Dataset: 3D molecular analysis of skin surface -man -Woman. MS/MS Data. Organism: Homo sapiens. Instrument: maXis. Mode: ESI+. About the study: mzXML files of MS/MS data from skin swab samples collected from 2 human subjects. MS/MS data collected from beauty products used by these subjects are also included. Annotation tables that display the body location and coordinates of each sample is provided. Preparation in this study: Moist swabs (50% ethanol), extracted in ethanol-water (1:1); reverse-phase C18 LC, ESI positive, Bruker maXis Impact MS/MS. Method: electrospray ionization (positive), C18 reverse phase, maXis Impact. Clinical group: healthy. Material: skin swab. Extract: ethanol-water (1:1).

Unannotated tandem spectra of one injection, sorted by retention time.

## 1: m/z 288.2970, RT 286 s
strong (>30%): 288.2937
medium (5-30%): 273.2183 264.9493 261.2147 236.1630 223.0468 222.0315 158.1235 120.9645 116.1028

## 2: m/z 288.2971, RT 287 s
strong (>30%): 273.2063 259.0418 249.0286 241.2300 207.1342 179.9390 156.1006 113.8644 106.0876 106.0301

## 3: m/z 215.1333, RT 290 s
strong (>30%): 213.1606 199.1331 193.1132 190.9871 184.9818 176.0018 174.9921 171.1462 104.0578 102.0980

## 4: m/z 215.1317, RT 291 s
strong (>30%): 189.0559 171.0864 157.0718 154.0931 131.9065 128.9871 127.0158 125.9840 105.0549 75.0212

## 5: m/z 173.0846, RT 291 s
strong (>30%): 135.1003 132.0024 111.0513

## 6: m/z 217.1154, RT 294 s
strong (>30%): 215.1233 174.9945 168.9196 158.9629 113.0482 105.0609

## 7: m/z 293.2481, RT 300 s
strong (>30%): 293.2445 160.1356
medium (5-30%): 291.2189 274.2181 273.2135 255.0152 237.0292 236.0822 219.9752 161.1431

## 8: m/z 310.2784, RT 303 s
strong (>30%): 308.2022 261.0761 253.2194 252.2292 225.0573 190.9759 170.0283 135.0840
medium (5-30%): 228.1278

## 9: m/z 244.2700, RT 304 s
strong (>30%): 242.2880 242.2571 227.9686 135.0008

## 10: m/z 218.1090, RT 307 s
strong (>30%): 218.1059 165.8018 130.9960 106.9479
medium (5-30%): 190.9154

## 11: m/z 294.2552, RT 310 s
strong (>30%): 253.1311 250.9732 237.1090 220.9623 160.1349 142.1264 114.1002
medium (5-30%): 279.1812 274.2223 158.9655

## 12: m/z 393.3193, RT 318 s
strong (>30%): 391.3080 372.9589 321.1825 292.8477 290.2380 279.1742 268.2610 260.0385 253.9102 149.0241

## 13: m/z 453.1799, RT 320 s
strong (>30%): 413.8708 392.8372 390.1281 383.0771 375.0952 316.3293 302.9736 292.7355 280.1362 185.0087

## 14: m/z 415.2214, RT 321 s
strong (>30%): 119.0862
medium (5-30%): 413.2653 371.2623 325.9833 296.9454 281.1312 136.0827 120.0883 105.0711 80.8886

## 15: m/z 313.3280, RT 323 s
strong (>30%): 311.2335 311.1735 269.2607 268.2765 255.9948 228.0317 212.9774 181.8820 135.1233 106.0853

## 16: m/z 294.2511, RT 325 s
strong (>30%): 232.7408 161.1633 160.1322
medium (5-30%): 281.0895 253.0168 221.9927 215.1203 161.1405 142.1215 102.0918

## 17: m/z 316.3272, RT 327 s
strong (>30%): 314.3431 314.2161 292.9807 276.1699 274.1331 269.2651 264.1464 166.8978 158.0583 102.0959

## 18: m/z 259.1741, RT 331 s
strong (>30%): 259.1716 214.9890 191.9673 161.8842
medium (5-30%): 257.2542 257.0976 223.0437 218.8992 131.0051 104.0029

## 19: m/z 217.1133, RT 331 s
strong (>30%): 215.1700 197.9973 177.0165 176.9560
medium (5-30%): 160.9562

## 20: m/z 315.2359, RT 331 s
strong (>30%): 310.9721 297.2130 287.9035 277.0006 258.1870 254.9325 178.1254 159.0005 111.1141 106.0894

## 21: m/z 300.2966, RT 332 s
strong (>30%): 282.2794
medium (5-30%): 283.2776 264.2681 263.2350 257.2505 257.1519 252.2656 252.0490 239.2309 93.9293

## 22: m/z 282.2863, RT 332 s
strong (>30%): 264.2724 252.2707 239.1447 211.9446 211.2065 148.9876 125.1030

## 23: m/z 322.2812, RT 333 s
strong (>30%): 322.2768 293.1713 282.1615 265.2503 263.2027 133.9875
medium (5-30%): 320.3271 208.9509 124.9895

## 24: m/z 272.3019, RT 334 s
strong (>30%): 270.3076 250.0687 247.9897 231.1464 203.0583 136.0687 96.0862
medium (5-30%): 253.2193

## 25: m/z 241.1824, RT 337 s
strong (>30%): 239.0955 206.0898 201.0725 197.1077 195.0845 184.0867 183.0944 130.9732 130.0683 89.0210

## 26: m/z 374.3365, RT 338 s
strong (>30%): 354.6792 336.1068 305.9424 297.1441 255.2389 224.8185 131.0278
medium (5-30%): 244.9903 136.0107 94.9097

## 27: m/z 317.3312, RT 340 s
strong (>30%): 315.2221 315.1586 287.8189 276.1598 260.7193 245.0433 210.0281 198.1904 149.0071 95.1328

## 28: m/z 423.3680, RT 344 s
strong (>30%): 321.2977 320.2934
medium (5-30%): 416.0559 346.0819 336.1873 322.2986 272.9482 268.9612 212.9048 176.0677

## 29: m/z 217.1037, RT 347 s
strong (>30%): 217.1061
medium (5-30%): 208.0718 192.9890 147.9548 145.9669 135.0772

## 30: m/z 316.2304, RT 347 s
strong (>30%): 316.2321 314.3086 297.2973 296.2802 256.8779 253.9169 231.0410 170.8261 157.9534 135.0055

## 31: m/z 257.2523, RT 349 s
strong (>30%): 242.1580 236.9434 214.9832 210.0889 202.8913 177.1627 150.1389 130.9984 128.9542 117.0912

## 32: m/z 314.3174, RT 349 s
strong (>30%): 296.2907 266.3310 254.1801 221.0303 213.1402 197.9637 146.9567 135.0887 119.0699 96.0902

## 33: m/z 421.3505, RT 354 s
strong (>30%): 419.2771 419.1487 419.1019 397.3070 381.9639 363.3445 335.0244 233.0689 197.0017 150.0950

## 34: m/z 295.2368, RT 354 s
strong (>30%): 293.2427 257.2446 204.0978 160.1325
medium (5-30%): 254.9770 239.2310 227.9807 160.1796 124.1079 111.0785

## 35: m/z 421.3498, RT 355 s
strong (>30%): 419.2774 419.1552 360.9853 357.2179 351.9938 320.2920 318.2793 246.9321 245.2805 111.9191

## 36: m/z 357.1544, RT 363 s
strong (>30%): 355.1545
medium (5-30%): 355.3048 355.1978 332.9040 296.2989 295.1511 276.0078 275.1258 225.2813 121.9337

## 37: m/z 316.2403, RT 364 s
strong (>30%): 285.0875 258.2830 239.7638 212.8932 202.0247 178.0484 149.0557 115.0394 106.0874 95.9556

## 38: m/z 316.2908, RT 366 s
strong (>30%): 298.2780 296.1646 259.1061 258.0724 171.0006 148.8544 133.9855 106.0876

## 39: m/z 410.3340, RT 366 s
strong (>30%): 371.1611 355.1487 352.2070 349.1362 339.2234 328.1649 326.1743 199.9346 196.8596 196.1761

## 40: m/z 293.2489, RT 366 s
strong (>30%): 291.2703 291.2328 289.9100 250.1387 197.0830 161.1409 160.1322 142.1242 140.0747 115.9572

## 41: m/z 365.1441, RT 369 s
strong (>30%): 363.1705 323.2193 303.9794 299.1584 233.1938 226.9425 187.0556 151.1895 135.0009
medium (5-30%): 285.1484

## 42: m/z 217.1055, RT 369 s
strong (>30%): 217.1047
medium (5-30%): 185.2229 174.9948 173.9959 137.0224 128.9837 116.1115

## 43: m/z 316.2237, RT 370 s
strong (>30%): 316.2263 314.3437 314.1602 297.2306 275.9785 272.9355 271.1204 264.2245 196.8679 82.9492

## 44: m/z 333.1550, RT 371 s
strong (>30%): 330.2951 313.2894 308.3494 294.2256 288.8636 278.9485 275.1492 274.1367 164.0284
medium (5-30%): 331.1058

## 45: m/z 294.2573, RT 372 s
strong (>30%): 160.1331 121.1025
medium (5-30%): 294.2604 274.2256 256.2914 254.0692 164.0335 142.1240 128.9452

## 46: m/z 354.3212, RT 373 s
strong (>30%): 338.3425 332.8102 331.2935 313.2896 310.8357 295.2737 294.2404 268.9587 198.1825 107.0861

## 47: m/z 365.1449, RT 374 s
strong (>30%): 363.1400 349.1806 343.1416 330.9900 327.1992 322.1825 302.1432 268.9814 237.9188 173.0233

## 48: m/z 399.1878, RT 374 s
strong (>30%): 283.2659
medium (5-30%): 397.4026 358.1589 347.2162 306.8033 296.3322 283.2293 165.1646 158.9655 142.9366

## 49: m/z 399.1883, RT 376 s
strong (>30%): 385.1755 319.9143 317.1404 299.6918 283.2621 244.8878 202.9451
medium (5-30%): 319.2242 295.2401 250.0564

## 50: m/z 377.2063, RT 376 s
strong (>30%): 297.2381
medium (5-30%): 375.1646 316.9738 312.9159 299.2510 297.0895 292.9365 285.2724 205.2366 191.1080

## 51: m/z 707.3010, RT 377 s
strong (>30%): 366.1399 365.1373
medium (5-30%): 591.9775 475.3127 280.9197 276.9379 275.7998 218.9612 133.1023 132.9829

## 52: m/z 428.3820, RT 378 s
strong (>30%): 387.2216 357.0452 310.2747 309.2836 226.9456
medium (5-30%): 408.6814 311.2816 295.1346 150.0514 146.9377

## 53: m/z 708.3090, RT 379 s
strong (>30%): 366.1353 365.1339
medium (5-30%): 602.1510 425.2279 415.9877 369.1991 362.1588 322.8618 270.9796 146.0874

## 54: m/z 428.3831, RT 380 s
strong (>30%): 309.2785
medium (5-30%): 421.3623 379.0333 317.1654 311.2813 310.2738 268.9651 265.2410 148.1171 110.1075

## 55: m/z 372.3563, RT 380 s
strong (>30%): 370.3544 335.2979 329.1676 310.3059 284.2953 283.2653 234.9596 199.8528 197.0577 189.9846

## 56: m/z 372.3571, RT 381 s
strong (>30%): 284.2682 283.2583
medium (5-30%): 366.0428 310.3099 283.1620 206.0670 160.0511 140.1427 135.1164 91.8693

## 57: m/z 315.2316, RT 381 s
strong (>30%): 313.2046 295.0144 273.0436 267.1662 230.9319 215.9004 194.0021 165.1798 135.0008

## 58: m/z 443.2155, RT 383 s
strong (>30%): 441.2945 441.2534 383.9109 363.2381 357.3491 332.0729 304.9721 283.9160 226.9571 204.0551

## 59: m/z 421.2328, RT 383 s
strong (>30%): 341.2667
medium (5-30%): 398.1880 379.2150 342.2754 315.2930 264.1755 220.7462 202.9167 188.0992 155.1421

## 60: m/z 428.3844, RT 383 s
strong (>30%): 385.1832 371.1664 368.1971 323.2009 310.3021 309.2777 226.9523 109.0969 105.0813
medium (5-30%): 335.1699
